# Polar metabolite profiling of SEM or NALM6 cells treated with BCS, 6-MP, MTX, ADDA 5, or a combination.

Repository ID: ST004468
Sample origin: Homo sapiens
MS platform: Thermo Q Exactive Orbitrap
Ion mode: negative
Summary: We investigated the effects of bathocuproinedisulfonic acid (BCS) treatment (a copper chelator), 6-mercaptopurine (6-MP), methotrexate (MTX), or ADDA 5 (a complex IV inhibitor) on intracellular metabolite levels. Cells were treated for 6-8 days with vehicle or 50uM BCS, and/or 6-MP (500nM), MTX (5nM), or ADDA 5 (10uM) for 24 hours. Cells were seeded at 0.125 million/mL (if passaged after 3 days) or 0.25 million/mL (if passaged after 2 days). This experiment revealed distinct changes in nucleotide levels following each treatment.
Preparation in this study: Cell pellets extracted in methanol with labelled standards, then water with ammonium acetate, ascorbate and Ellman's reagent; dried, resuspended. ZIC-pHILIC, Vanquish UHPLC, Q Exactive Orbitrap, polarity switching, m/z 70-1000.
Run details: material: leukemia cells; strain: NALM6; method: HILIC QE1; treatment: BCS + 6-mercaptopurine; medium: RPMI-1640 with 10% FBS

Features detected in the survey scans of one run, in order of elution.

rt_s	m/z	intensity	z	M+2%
455	284.042	7.6e5	-	-
455	305.016	7.5e5	-	-
455	469.102	6.7e5	-	-
455	293.052	6.2e5	-	-
455	250.065	5.8e5	-	-
455	331.088	5.6e5	-	-
455	183.013	5.2e5	-	-
455	246.063	5.2e5	-	-
455	405.069	4.9e5	-	-
455	319.079	4.9e5	-	-
459	305.052	9.3e5	-	-
459	698.080	8.9e5	1	-
459	291.084	8.4e5	-	-
459	172.025	6.4e5	-	-
459	280.029	4.6e5	-	-
459	428.096	4.6e5	-	-
460	382.966	6.1e6	1	9
460	197.808	5.8e6	-	-
460	249.062	5.3e6	-	-
460	208.986	4.7e6	-	-
460	94.981	4.7e6	-	-
460	147.019	4.5e6	-	-
460	353.054	4.2e6	1	-
460	255.993	4.2e6	1	-
460	195.811	3.9e6	-	-
460	331.073	3.8e6	1	-
460	98.967	3.6e6	-	-
460	139.985	3.6e6	-	-
460	257.982	3.4e6	-	-
460	320.063	3.4e6	1	-
460	337.059	3.4e6	1	-
460	383.986	2.9e6	1	9
460	335.043	2.9e6	1	-
460	245.031	2.8e6	-	-
460	199.805	2.8e6	-	-
460	111.009	2.8e6	-	-
460	307.048	2.7e6	1	-
460	137.036	2.7e6	-	-
460	309.064	2.5e6	1	-
460	435.079	2.5e6	1	14
